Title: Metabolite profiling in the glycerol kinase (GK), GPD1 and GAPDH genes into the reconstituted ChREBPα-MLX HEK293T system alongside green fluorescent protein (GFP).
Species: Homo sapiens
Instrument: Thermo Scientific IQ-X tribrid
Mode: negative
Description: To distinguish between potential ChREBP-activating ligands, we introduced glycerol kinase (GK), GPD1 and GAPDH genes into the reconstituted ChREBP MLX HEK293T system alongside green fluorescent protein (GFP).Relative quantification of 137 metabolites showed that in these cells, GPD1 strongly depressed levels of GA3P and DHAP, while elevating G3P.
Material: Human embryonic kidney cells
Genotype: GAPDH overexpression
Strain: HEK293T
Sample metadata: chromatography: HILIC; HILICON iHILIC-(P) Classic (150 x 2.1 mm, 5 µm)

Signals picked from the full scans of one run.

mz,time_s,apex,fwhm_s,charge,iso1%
158.028,117,8.3e4,9,-,-
476.278,117,6.0e4,6,-,-
172.007,117,5.9e4,6,-,-
228.010,117,5.8e4,4,-,-
84.045,117,5.5e4,6,-,-
93.035,117,5.4e4,7,-,-
212.036,117,4.8e4,6,-,-
151.040,117,4.8e4,12,-,-
261.124,117,4.2e4,9,-,-
156.067,117,4.1e4,6,-,-
193.087,117,4.0e4,21,-,-
229.119,117,4.0e4,6,-,-
285.115,117,3.9e4,6,-,-
289.140,117,2.8e4,6,-,-
251.075,117,2.8e4,9,-,-
237.091,117,2.7e4,10,-,-
114.020,117,2.7e4,54,-,-
337.906,117,2.7e4,27,-,-
301.119,117,2.6e4,4,-,-
295.807,117,2.6e4,71,-,-
107.050,117,2.3e4,19,-,-
109.029,117,1.9e4,28,-,-
95.025,117,1.9e4,54,-,-
366.214,117,1.9e4,7,-,-
230.111,117,1.8e4,13,-,-
82.030,117,1.6e4,55,-,-
346.872,117,1.6e4,9,-,-
96.960,117,1.6e4,7,-,-
187.061,118,1.9e5,13,-,-
450.262,118,1.4e5,6,1,21
153.982,118,1.2e5,7,-,-
330.167,118,3.8e4,10,-,-
94.030,118,1.3e4,51,-,-
153.067,120,8.8e4,6,-,-
133.051,120,6.8e4,7,-,-
116.072,120,5.5e4,15,-,-
438.299,120,4.6e4,6,-,-
610.372,120,3.9e4,6,-,-
153.023,120,3.4e4,7,-,-
200.129,120,3.1e4,6,-,-
217.144,120,1.5e4,10,-,-
116.018,120,1.5e4,6,-,-
437.267,121,9.8e4,6,1,25
134.061,121,4.6e4,6,-,-
374.139,121,4.0e4,7,-,-
169.018,121,3.6e4,9,-,-
566.346,121,3.5e4,9,1,42
304.122,121,2.9e4,9,-,-
463.282,121,2.8e4,6,-,-
401.203,121,1.6e4,9,-,-
419.257,121,1.6e4,6,-,-
173.082,123,2.0e5,12,1,9
147.066,123,1.8e5,12,1,7
231.124,123,1.2e5,9,1,12
275.150,123,1.1e5,6,-,-
540.330,123,9.0e4,7,1,22
563.346,123,8.9e4,6,1,34
461.267,123,6.2e4,6,-,-
570.377,123,5.1e4,7,-,-
259.130,123,5.0e4,16,-,-
520.340,123,4.8e4,6,-,-
604.325,123,4.0e4,6,-,-
393.241,123,2.6e4,6,-,-
457.234,123,2.4e4,7,-,-
261.171,123,2.0e4,19,-,-
155.071,124,1.7e5,6,-,-
199.115,124,1.3e5,7,-,-
295.140,124,1.1e5,6,-,-
568.361,124,6.0e4,7,1,31
93.071,124,5.1e4,6,-,-
580.325,124,5.1e4,6,-,-
205.144,124,3.6e4,6,-,-
198.118,124,3.4e4,6,-,-
221.103,124,3.1e4,9,-,-
273.091,124,1.7e4,13,-,-
360.177,124,1.7e4,6,-,-
99.009,126,1.7e5,6,-,-
151.007,126,1.2e5,6,-,-
111.045,126,1.2e5,22,-,-
537.331,126,1.0e5,6,1,25
219.087,126,1.0e5,15,1,11
80.965,126,8.8e4,57,-,-
494.325,126,6.9e4,7,1,28
247.119,126,6.4e4,15,-,-
78.959,126,5.3e4,10,-,-
180.019,126,4.7e4,9,-,-
83.025,126,4.4e4,7,-,-
421.272,126,3.6e4,7,-,-
125.001,126,3.4e4,9,-,-
433.236,126,3.3e4,7,-,-
199.072,126,3.1e4,7,-,-
530.301,126,3.0e4,7,-,-
203.002,126,3.0e4,7,-,-
71.014,126,2.6e4,19,-,-
328.187,126,2.4e4,11,-,-
148.024,126,2.1e4,6,-,-
133.992,126,2.1e4,6,-,-
227.202,126,1.9e4,12,-,-
407.220,127,1.7e5,8,1,22
177.023,127,1.3e5,8,-,-
395.256,127,1.1e5,6,-,-
203.129,127,1.1e5,12,1,13
83.050,127,9.7e4,9,-,-
126.056,127,9.1e4,12,-,-
105.056,127,8.7e4,6,-,-
131.035,127,5.3e4,15,-,-
259.075,127,4.9e4,4,-,-
535.315,127,2.9e4,6,-,-
342.167,127,1.9e4,23,-,-
284.125,127,1.9e4,11,-,-
492.309,127,1.8e4,9,-,-
253.086,127,1.7e4,27,-,-
160.044,127,1.4e4,6,-,-
177.077,129,1.6e5,12,-,-
91.022,129,1.6e5,6,-,-
178.018,129,1.3e5,8,-,-
227.140,129,1.0e5,12,1,10
255.124,129,6.4e4,9,-,-
231.135,129,4.7e4,8,-,-
206.049,129,4.3e4,9,-,-
86.025,129,3.6e4,51,-,-
163.061,129,3.2e4,18,-,-
93.001,129,3.1e4,8,-,-
125.024,129,3.1e4,14,-,-
201.124,129,2.9e4,11,-,-
381.205,130,1.3e5,6,-,-
227.104,130,1.1e5,6,-,-
145.014,130,6.2e4,6,-,-
203.056,130,3.8e4,17,-,-
138.987,130,3.0e4,9,-,-
127.004,130,2.5e4,12,-,-
277.086,130,2.1e4,6,-,-
127.051,130,1.2e4,49,-,-
131.071,132,1.8e5,6,-,-
251.113,132,1.8e5,6,-,-
145.087,132,1.8e5,8,-,-
243.160,132,1.5e5,6,-,-
316.151,132,1.1e5,8,-,-
137.036,132,8.3e4,6,-,-
174.077,132,8.2e4,6,-,-
161.045,132,8.2e4,25,-,-
277.017,132,7.6e4,5,-,-
121.076,132,6.8e4,8,-,-
175.097,132,5.5e4,6,-,-
187.109,132,5.4e4,6,-,-
155.035,132,3.0e4,6,-,-
189.040,132,2.3e4,6,-,-
284.161,132,2.3e4,6,-,-
213.124,132,2.2e4,6,-,-
324.193,132,2.1e4,8,-,-
313.165,132,1.6e4,11,-,-
249.098,132,1.5e4,20,-,-
233.067,132,1.4e4,20,-,-
201.088,133,2.0e5,5,-,-
207.087,133,1.7e5,6,-,-
229.144,133,1.5e5,6,-,-
97.029,133,1.3e5,6,-,-
204.066,133,1.2e5,5,1,21
116.043,133,1.2e5,6,-,-
71.050,133,9.0e4,5,-,-
189.113,133,8.4e4,6,-,-
468.198,133,8.1e4,5,-,-
217.119,133,6.4e4,5,-,-
245.114,133,5.2e4,6,-,-
458.342,133,4.7e4,5,-,-
191.092,133,4.6e4,6,-,-
159.030,133,4.4e4,6,-,-
314.172,133,4.1e4,8,-,-
168.066,133,3.4e4,6,-,-
378.241,133,2.7e4,5,-,-
138.056,133,2.5e4,6,-,-
258.145,133,2.3e4,8,-,-
120.012,133,2.0e4,11,-,-
225.077,133,1.9e4,9,-,-
341.183,133,1.9e4,5,-,-
172.098,133,1.8e4,9,-,-
298.141,133,1.8e4,6,-,-
157.062,133,1.8e4,63,-,-
306.076,133,1.7e4,8,-,-
152.534,133,1.5e4,5,-,-
95.986,135,1.4e4,48,-,-
102.056,136,4.4e4,91,-,-
147.030,136,2.7e4,30,-,-
127.015,136,1.8e4,67,-,-
227.997,136,1.6e4,11,-,-
96.970,138,1.7e5,74,-,-
91.030,138,1.2e5,71,-,-
98.025,138,8.6e4,54,-,-
73.029,138,7.9e4,14,-,-
140.996,138,7.3e4,67,-,-
85.004,138,7.1e4,58,-,-
227.092,138,6.9e4,12,1,13
88.988,138,3.6e4,28,-,-
434.214,138,2.9e4,11,1,19
102.020,138,2.8e4,84,-,-
194.906,138,2.0e4,27,-,-
226.085,138,1.4e4,49,-,-
118.958,138,1.4e4,48,-,-
84.009,138,1.3e4,28,-,-
166.054,140,2.0e5,69,1,5
169.098,140,7.1e4,76,-,-
172.958,140,1.9e4,50,-,-
193.050,140,1.5e4,8,-,-
140.046,141,1.4e4,52,-,-
114.902,143,3.9e4,80,-,-
96.977,143,2.8e4,11,-,-
288.085,143,1.9e4,30,-,-
95.952,143,1.8e4,16,-,-
133.087,143,1.6e4,13,-,-
79.957,144,4.2e4,17,-,-
270.812,144,4.0e4,90,-,-
111.975,144,1.5e4,13,-,-
330.086,146,4.4e4,13,1,12
110.979,146,3.9e4,9,-,-
138.941,146,1.4e4,40,-,-
96.009,147,3.9e4,61,-,-
82.954,149,2.9e4,11,-,-
339.088,149,2.2e4,19,-,-
252.054,149,1.9e4,14,-,-
296.082,149,1.6e4,19,-,-
103.043,151,2.0e4,14,-,-
103.042,151,1.8e4,13,-,-
332.059,151,1.3e4,19,-,-
185.045,152,5.9e4,8,-,-
72.993,152,4.4e4,14,-,-
96.977,152,3.0e4,9,-,-
149.035,152,1.4e4,9,-,-
155.002,152,1.4e4,16,-,-
162.023,154,7.3e4,16,-,-
94.982,154,2.6e4,37,-,-
116.035,154,2.1e4,54,-,-
90.010,154,1.9e4,57,-,-
204.066,155,4.5e4,16,-,-
170.997,155,2.9e4,34,-,-
257.078,155,1.5e4,14,-,-
222.044,155,1.5e4,14,-,-
195.033,155,1.4e4,19,-,-
87.010,155,1.3e4,17,-,-
87.011,155,1.3e4,16,-,-
85.029,157,1.5e5,5,-,-
133.050,157,1.4e5,22,1,9
265.148,157,9.8e4,84,1,11
166.051,157,8.5e4,11,1,11
241.083,157,6.1e4,14,-,-
207.087,157,4.0e4,17,-,-
229.071,157,3.7e4,9,-,-
217.119,157,3.3e4,16,-,-
277.059,157,2.9e4,11,-,-
179.035,157,2.7e4,22,-,-
187.109,157,2.5e4,23,-,-
103.999,157,1.6e4,31,-,-
122.976,157,1.3e4,26,-,-
125.035,158,5.6e4,14,-,-
229.144,158,1.7e4,22,-,-
314.172,158,1.7e4,19,-,-
129.015,160,2.5e4,8,-,-
163.097,161,2.5e4,12,-,-
357.061,163,1.4e5,9,1,21
178.027,163,1.0e5,9,2,17
144.030,166,1.7e5,25,1,6
132.012,166,1.3e5,23,1,3
201.088,166,7.8e4,19,1,8
100.004,166,4.9e4,30,-,-
191.092,166,2.7e4,20,-,-
272.125,166,2.3e4,17,-,-
110.061,166,1.4e4,30,-,-
172.098,166,1.3e4,19,-,-
215.067,168,1.9e5,23,1,9
175.061,168,1.1e5,23,1,8
186.077,168,5.7e4,22,1,9
171.077,168,5.6e4,23,1,7
254.080,168,4.3e4,11,-,-
71.014,168,4.1e4,9,-,-
180.033,168,3.2e4,22,-,-
363.141,168,1.8e4,11,-,-
202.072,168,1.7e4,23,-,-
256.077,168,1.4e4,11,-,-
193.072,168,1.3e4,28,-,-
258.146,168,1.3e4,12,-,-
437.214,169,1.9e5,11,1,20
219.101,169,2.4e4,8,-,-
152.072,169,2.0e4,9,-,-
180.041,169,1.7e4,12,-,-
459.196,169,1.4e4,11,1,25
150.056,171,1.9e5,9,1,8
345.126,171,6.2e4,8,1,17
395.163,171,4.8e4,9,1,22
256.059,171,4.4e4,22,-,-
147.066,171,3.6e4,15,-,-
475.169,171,2.0e4,11,1,25
224.067,171,1.7e4,15,-,-
444.203,171,1.5e4,12,-,-
122.061,171,1.5e4,9,-,-
344.130,171,1.4e4,6,-,-
190.018,172,1.5e5,17,-,-
103.040,172,1.2e5,11,1,4
218.108,172,1.1e5,15,-,-
146.082,172,9.8e4,12,1,5
91.030,172,9.4e4,6,-,-
322.077,172,7.4e4,20,1,11
445.199,172,5.5e4,12,1,21
218.115,172,5.5e4,17,-,-
218.113,172,4.7e4,19,-,-
240.085,172,3.6e4,15,-,-
224.803,172,3.2e4,12,-,-
468.198,172,3.1e4,18,1,26
218.119,172,2.5e4,14,-,-
303.081,172,2.4e4,24,-,-
244.100,172,2.0e4,17,-,-
155.035,172,1.8e4,12,-,-
226.801,172,1.8e4,14,-,-
130.055,172,1.7e4,17,-,-
321.080,172,1.7e4,20,-,-
168.073,172,1.6e4,9,-,-
409.128,172,1.6e4,14,-,-
90.028,174,1.8e5,6,-,-
196.028,174,5.8e4,15,-,-
266.084,174,3.6e4,9,-,-
346.015,174,3.1e4,11,-,-
215.837,174,2.8e4,12,-,-
319.054,174,2.2e4,23,1,12
360.714,174,1.4e4,21,-,-
146.966,175,3.8e4,18,-,-
316.739,177,6.2e4,12,-,-
318.737,177,2.6e4,11,-,-
165.041,177,1.9e4,11,-,-
162.940,177,1.8e4,15,-,-
362.714,180,1.4e4,20,-,-
231.068,180,1.4e4,37,-,-
192.998,183,1.5e4,59,-,-
227.067,186,5.6e4,11,1,9
263.043,186,1.3e4,9,-,-
111.020,189,9.9e4,9,-,-
257.078,197,1.6e4,10,-,-
315.124,200,3.5e4,43,-,-
186.049,200,2.9e4,19,-,-
429.190,200,1.3e4,30,-,-
71.014,202,8.4e4,16,-,-
101.061,202,6.7e4,19,-,-
89.247,202,2.7e4,18,-,-
91.031,202,1.4e4,25,-,-
316.120,204,1.3e5,42,1,14
434.214,204,3.3e4,38,1,15
187.031,205,4.4e4,22,-,-
89.020,207,1.8e5,10,-,-
89.019,207,5.8e4,23,-,-
71.014,208,8.0e4,6,-,-
437.213,211,1.0e5,29,1,24
189.046,211,8.6e4,50,1,9
90.030,211,4.9e4,25,-,-
475.169,211,3.3e4,31,1,25
89.015,211,3.0e4,28,-,-
459.195,211,2.1e4,32,-,-
188.049,211,1.6e4,42,-,-
187.032,213,4.3e4,22,-,-
89.015,213,3.7e4,34,-,-
249.062,213,2.7e4,10,-,-
218.116,214,1.9e4,13,-,-
250.995,216,9.2e4,6,-,-
298.989,216,6.5e4,10,-,-
222.015,216,5.9e4,29,-,-
222.011,216,5.1e4,6,-,-
422.111,216,3.2e4,13,-,-
223.016,216,2.2e4,18,-,-
447.138,216,1.4e4,29,-,-
186.049,219,3.2e4,23,-,-
255.088,220,2.0e4,17,-,-
188.920,221,1.3e4,36,-,-
89.046,221,1.2e4,13,-,-
169.062,224,3.1e4,25,-,-
279.068,224,1.5e4,56,-,-
163.040,224,1.4e4,34,-,-
187.049,226,1.1e5,36,-,-
288.089,226,5.8e4,59,-,-
186.923,226,3.0e4,32,-,-
182.054,227,2.7e4,47,-,-
287.093,227,2.0e4,19,-,-
71.014,229,1.6e5,23,-,-
223.008,229,5.6e4,26,-,-
270.975,229,2.4e4,15,-,-
201.038,229,2.1e4,17,-,-
217.012,229,1.9e4,19,-,-
925.742,229,1.8e4,50,-,-
114.024,229,1.7e4,47,-,-
342.833,229,1.7e4,19,-,-
212.508,229,1.4e4,13,-,-
89.247,230,3.6e4,29,-,-
88.802,230,3.2e4,34,-,-
300.112,230,2.1e4,25,-,-
115.021,232,7.1e4,56,-,-
116.035,233,2.0e5,6,-,-
74.025,233,1.9e5,6,-,-
452.170,233,1.7e5,6,1,17
258.079,233,1.7e5,6,-,-
172.061,233,1.2e5,6,-,-
187.051,233,1.1e5,16,-,-
133.050,233,8.3e4,4,-,-
199.072,233,7.7e4,4,-,-
344.146,233,7.5e4,7,-,-
231.068,233,7.0e4,4,-,-
